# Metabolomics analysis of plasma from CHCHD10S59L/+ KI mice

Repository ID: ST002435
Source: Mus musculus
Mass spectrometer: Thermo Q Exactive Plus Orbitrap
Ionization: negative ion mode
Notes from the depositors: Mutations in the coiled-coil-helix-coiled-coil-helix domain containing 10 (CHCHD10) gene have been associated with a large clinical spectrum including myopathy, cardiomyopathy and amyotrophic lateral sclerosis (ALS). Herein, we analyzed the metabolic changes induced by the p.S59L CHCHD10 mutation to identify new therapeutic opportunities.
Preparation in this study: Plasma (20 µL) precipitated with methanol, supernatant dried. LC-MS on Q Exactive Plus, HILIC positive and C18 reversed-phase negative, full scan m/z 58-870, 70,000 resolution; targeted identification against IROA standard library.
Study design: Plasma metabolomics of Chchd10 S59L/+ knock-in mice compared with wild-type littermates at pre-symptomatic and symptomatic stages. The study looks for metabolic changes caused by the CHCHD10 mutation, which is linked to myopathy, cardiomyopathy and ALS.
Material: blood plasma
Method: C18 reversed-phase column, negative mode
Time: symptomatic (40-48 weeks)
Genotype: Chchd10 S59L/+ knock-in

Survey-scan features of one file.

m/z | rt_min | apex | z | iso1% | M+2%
304.707 | 1.05 | 1.6e5 | - | - | -
186.113 | 1.05 | 1.5e5 | - | - | -
152.995 | 1.06 | 5.4e5 | - | - | -
217.083 | 1.06 | 4.5e5 | - | - | -
168.831 | 1.06 | 2.7e5 | - | - | -
343.681 | 1.06 | 2.2e5 | - | - | -
272.089 | 1.06 | 1.6e5 | - | - | -
339.686 | 1.06 | 1.5e5 | - | - | -
437.931 | 1.06 | 2.6e5 | - | - | -
224.827 | 1.06 | 2.0e5 | - | - | -
401.954 | 1.07 | 9.8e5 | - | - | -
335.048 | 1.07 | 4.6e5 | - | - | -
453.923 | 1.07 | 4.1e5 | - | - | -
451.926 | 1.07 | 4.1e5 | - | - | -
257.880 | 1.07 | 2.7e5 | - | - | -
403.951 | 1.07 | 2.7e5 | - | - | -
417.928 | 1.07 | 2.3e5 | - | - | -
255.060 | 1.07 | 6.0e5 | - | - | -
411.043 | 1.07 | 5.9e5 | - | - | -
381.969 | 1.07 | 3.4e5 | - | - | -
351.022 | 1.07 | 2.4e5 | - | - | -
348.999 | 1.08 | 8.4e5 | - | - | -
175.072 | 1.08 | 3.4e5 | - | - | -
443.921 | 1.08 | 4.7e5 | - | - | -
412.991 | 1.08 | 3.3e5 | - | - | -
553.164 | 1.08 | 2.0e5 | - | - | -
672.064 | 1.08 | 1.1e6 | 1 | 34 | 34
426.986 | 1.08 | 6.2e5 | - | - | -
547.151 | 1.08 | 5.2e5 | - | - | -
529.989 | 1.08 | 2.2e5 | - | - | -
379.972 | 1.09 | 9.9e5 | - | - | -
88.038 | 1.09 | 4.6e5 | - | - | -
178.843 | 1.09 | 3.5e5 | - | - | -
627.139 | 1.09 | 3.3e5 | - | - | -
207.051 | 1.09 | 3.1e5 | - | - | -
786.975 | 1.09 | 2.9e5 | - | - | -
101.023 | 1.09 | 2.4e5 | - | - | -
353.996 | 1.09 | 2.2e5 | - | - | -
145.923 | 1.09 | 2.1e5 | - | - | -
87.030 | 1.09 | 1.6e5 | - | - | -
